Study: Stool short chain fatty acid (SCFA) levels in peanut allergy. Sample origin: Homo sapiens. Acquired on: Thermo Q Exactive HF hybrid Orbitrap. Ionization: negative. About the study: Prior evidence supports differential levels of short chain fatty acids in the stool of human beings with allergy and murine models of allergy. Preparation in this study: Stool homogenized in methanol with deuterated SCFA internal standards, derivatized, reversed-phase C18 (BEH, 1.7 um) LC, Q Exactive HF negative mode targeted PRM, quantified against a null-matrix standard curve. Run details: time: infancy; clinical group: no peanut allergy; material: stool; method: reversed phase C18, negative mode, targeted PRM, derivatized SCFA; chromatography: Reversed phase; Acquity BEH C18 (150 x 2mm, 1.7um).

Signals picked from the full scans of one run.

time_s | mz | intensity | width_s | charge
360 | 356.122 | 8.6e3 | 4 | -
360 | 236.912 | 5.4e3 | 11 | -
360 | 261.893 | 5.2e3 | 11 | -
360 | 222.906 | 6.7e3 | 10 | -
360 | 354.896 | 6.5e3 | 5 | -
360 | 287.913 | 5.8e3 | 16 | -
360 | 171.940 | 5.5e3 | 11 | -
360 | 163.039 | 5.3e3 | 2 | -
361 | 174.998 | 1.9e4 | 2 | -
361 | 224.883 | 5.5e3 | 14 | -
361 | 184.918 | 5.3e3 | 8 | -
361 | 199.899 | 1.0e4 | 1 | -
361 | 492.806 | 4.9e3 | 3 | -
361 | 277.095 | 5.6e3 | 4 | -
362 | 265.131 | 1.1e4 | 3 | -
362 | 267.887 | 6.3e3 | 7 | -
362 | 308.053 | 6.2e3 | 3 | -
362 | 367.101 | 4.8e3 | 3 | -
362 | 294.885 | 1.3e4 | 53 | -
362 | 288.915 | 6.2e3 | 7 | -
362 | 366.888 | 5.1e3 | 2 | -
362 | 244.888 | 6.2e3 | 18 | -
362 | 336.168 | 5.5e3 | 2 | -
363 | 189.132 | 2.0e4 | 3 | -
363 | 292.871 | 5.8e3 | 3 | -
363 | 240.903 | 4.8e3 | 2 | -
363 | 229.937 | 7.3e3 | 62 | -
363 | 183.913 | 5.3e3 | 2 | -
363 | 280.938 | 5.2e3 | 2 | -
363 | 345.865 | 4.9e3 | 8 | -
363 | 180.812 | 8.6e3 | 16 | -
363 | 187.873 | 5.3e3 | 8 | -
363 | 224.913 | 7.6e3 | 22 | -
363 | 276.980 | 6.2e3 | 9 | -
364 | 199.899 | 1.1e4 | 2 | -
364 | 355.894 | 6.0e3 | 38 | -
364 | 225.062 | 5.3e3 | 6 | -
364 | 422.945 | 6.0e3 | 14 | -
364 | 366.931 | 8.8e3 | 27 | -
364 | 294.915 | 6.7e3 | 50 | -
364 | 240.994 | 1.4e4 | 3 | -
364 | 250.145 | 1.3e4 | 23 | -
364 | 323.939 | 5.8e3 | 6 | -
364 | 226.111 | 4.9e3 | 3 | -
365 | 198.922 | 6.0e3 | 17 | -
365 | 186.113 | 5.5e3 | 3 | -
365 | 460.857 | 5.3e3 | 6 | -
365 | 315.864 | 5.0e3 | 30 | -
365 | 199.899 | 9.3e3 | 2 | -
365 | 271.902 | 4.8e3 | 11 | -
366 | 334.066 | 7.3e3 | 2 | -
366 | 199.921 | 6.1e3 | 14 | -
366 | 377.844 | 5.5e3 | 12 | -
366 | 434.874 | 5.2e3 | 4 | -
366 | 153.996 | 1.3e4 | 3 | -
366 | 327.897 | 7.1e3 | 44 | -
366 | 363.889 | 5.2e3 | 5 | -
366 | 207.976 | 5.0e3 | 2 | -
366 | 249.919 | 7.4e3 | 48 | -
366 | 166.014 | 6.5e3 | 4 | -
366 | 248.910 | 5.3e3 | 12 | -
366 | 215.926 | 5.1e3 | 15 | -
367 | 256.937 | 6.4e3 | 10 | -
367 | 193.926 | 4.9e3 | 5 | -
367 | 278.971 | 6.5e3 | 37 | -
367 | 173.118 | 5.4e3 | 5 | -
367 | 184.950 | 5.4e3 | 4 | -
367 | 421.135 | 2.8e4 | 3 | 1
367 | 182.921 | 1.3e4 | 4 | -
367 | 325.863 | 8.4e3 | 35 | -
367 | 467.140 | 7.8e3 | 3 | -
367 | 160.915 | 4.9e3 | 22 | -
368 | 266.990 | 5.4e3 | 7 | -
368 | 267.848 | 5.3e3 | 27 | -
368 | 193.932 | 5.2e3 | 25 | -
368 | 395.962 | 4.9e3 | 4 | -
368 | 245.161 | 9.9e3 | 43 | -
368 | 284.932 | 5.6e3 | 9 | -
368 | 354.144 | 5.5e3 | 3 | -
368 | 324.909 | 5.3e3 | 5 | -
368 | 369.922 | 5.3e3 | 8 | -
368 | 380.923 | 5.2e3 | 6 | -
368 | 222.919 | 5.2e3 | 12 | -
369 | 298.888 | 5.8e3 | 18 | -
369 | 189.053 | 5.1e3 | 4 | -
369 | 215.010 | 3.0e4 | 4 | -
369 | 174.996 | 2.4e4 | 8 | -
369 | 296.089 | 1.3e4 | 3 | -
369 | 375.844 | 1.1e4 | 54 | -
369 | 196.943 | 4.8e3 | 7 | -
369 | 191.145 | 8.2e3 | 3 | -
369 | 365.889 | 1.1e4 | 1 | -
369 | 352.873 | 8.6e3 | 14 | -
369 | 443.832 | 5.5e3 | 8 | -
369 | 208.072 | 5.2e3 | 8 | -
369 | 237.908 | 5.1e3 | 5 | -
369 | 228.994 | 5.1e3 | 8 | -
370 | 172.941 | 3.1e4 | 25 | -
370 | 199.899 | 1.2e4 | 4 | -
370 | 237.956 | 5.5e3 | 14 | -
370 | 219.950 | 5.2e3 | 12 | -
370 | 329.839 | 4.9e3 | 10 | -
370 | 388.914 | 4.9e3 | 4 | -
370 | 182.921 | 1.2e4 | 3 | -
370 | 222.906 | 5.9e3 | 5 | -
370 | 355.856 | 5.2e3 | 4 | -
370 | 498.849 | 4.9e3 | 3 | -
370 | 180.930 | 1.1e4 | 3 | -
370 | 269.906 | 7.5e3 | 27 | -
370 | 333.896 | 6.7e3 | 10 | -
370 | 267.887 | 6.7e3 | 43 | -
370 | 237.898 | 5.0e3 | 16 | -
370 | 271.925 | 4.9e3 | 8 | -
370 | 406.092 | 1.0e4 | 3 | -
370 | 423.008 | 9.7e3 | 2 | -
370 | 384.110 | 6.5e3 | 2 | -
371 | 344.110 | 1.9e4 | 3 | -
371 | 206.057 | 6.2e3 | 2 | -
371 | 241.102 | 1.1e4 | 3 | -
371 | 389.102 | 1.1e4 | 3 | -
371 | 301.935 | 8.0e3 | 30 | -
371 | 199.899 | 8.0e3 | 2 | -
371 | 280.938 | 6.6e3 | 12 | -
371 | 272.944 | 6.2e3 | 40 | -
371 | 392.847 | 5.4e3 | 14 | -
371 | 239.129 | 6.4e3 | 36 | -
371 | 422.014 | 6.0e3 | 2 | -
372 | 238.083 | 3.1e4 | 3 | -
372 | 174.997 | 2.5e4 | 6 | -
372 | 295.051 | 7.4e3 | 2 | -
372 | 288.915 | 5.2e3 | 15 | -
372 | 185.006 | 6.6e3 | 55 | -
372 | 244.960 | 5.2e3 | 10 | -
372 | 225.916 | 6.9e3 | 35 | -
373 | 443.832 | 6.0e3 | 3 | -
373 | 303.932 | 5.6e3 | 5 | -
373 | 244.888 | 5.3e3 | 34 | -
373 | 276.923 | 5.0e3 | 3 | -
373 | 182.921 | 1.1e4 | 4 | -
373 | 279.074 | 8.3e3 | 3 | -
373 | 219.931 | 6.6e3 | 29 | -
373 | 274.961 | 5.0e3 | 7 | -
373 | 215.010 | 2.0e4 | 1 | -
373 | 199.899 | 1.1e4 | 2 | -
373 | 184.950 | 6.5e3 | 6 | -
373 | 201.906 | 6.3e3 | 2 | -
373 | 207.836 | 1.2e4 | 49 | -
373 | 280.008 | 5.4e3 | 19 | -
373 | 276.980 | 5.1e3 | 24 | -
374 | 257.068 | 2.2e4 | 3 | -
374 | 365.889 | 1.1e4 | 3 | -
374 | 261.135 | 9.7e3 | 8 | -
374 | 224.883 | 5.5e3 | 22 | -
374 | 162.838 | 4.8e3 | 6 | -
374 | 181.016 | 1.2e4 | 14 | -
374 | 179.034 | 5.3e3 | 3 | -
374 | 290.949 | 5.3e3 | 16 | -
374 | 423.843 | 5.3e3 | 2 | -
374 | 332.932 | 5.2e3 | 2 | -
374 | 161.893 | 5.1e3 | 20 | -
374 | 165.930 | 4.8e3 | 6 | -
374 | 292.871 | 5.3e3 | 6 | -
375 | 235.990 | 1.2e4 | 17 | -
375 | 199.899 | 8.3e3 | 2 | -
375 | 318.875 | 5.9e3 | 12 | -
375 | 168.923 | 5.7e3 | 6 | -
375 | 395.962 | 5.2e3 | 8 | -
376 | 215.010 | 3.1e4 | 1 | -
376 | 460.857 | 5.4e3 | 2 | -
376 | 298.888 | 5.2e3 | 8 | -
376 | 434.874 | 5.0e3 | 2 | -
376 | 396.128 | 6.2e3 | 2 | -
376 | 171.940 | 5.5e3 | 15 | -
376 | 377.858 | 5.3e3 | 7 | -
377 | 298.105 | 1.8e4 | 3 | -
377 | 363.889 | 5.4e3 | 5 | -
377 | 287.913 | 5.0e3 | 3 | -
377 | 300.919 | 4.8e3 | 4 | -
377 | 322.152 | 1.7e4 | 3 | -
377 | 336.168 | 1.6e4 | 2 | -
377 | 180.929 | 1.2e4 | 15 | -
377 | 284.932 | 5.8e3 | 26 | -
377 | 192.932 | 5.0e3 | 7 | -
377 | 422.945 | 4.8e3 | 8 | -
377 | 189.921 | 4.8e3 | 3 | -
377 | 174.914 | 2.5e4 | 18 | -
377 | 294.129 | 2.4e4 | 3 | 1
377 | 282.950 | 1.2e4 | 65 | -
377 | 235.862 | 1.2e4 | 17 | -
377 | 199.899 | 1.0e4 | 2 | -
377 | 154.927 | 7.7e3 | 14 | -
377 | 207.878 | 6.1e3 | 14 | -
377 | 248.891 | 5.4e3 | 7 | -
377 | 453.927 | 5.4e3 | 42 | -
377 | 189.053 | 5.3e3 | 6 | -
377 | 423.844 | 4.8e3 | 4 | -
378 | 320.118 | 1.0e4 | 3 | -
378 | 329.839 | 5.4e3 | 10 | -
378 | 482.878 | 4.9e3 | 20 | -
378 | 291.110 | 2.7e4 | 3 | 1
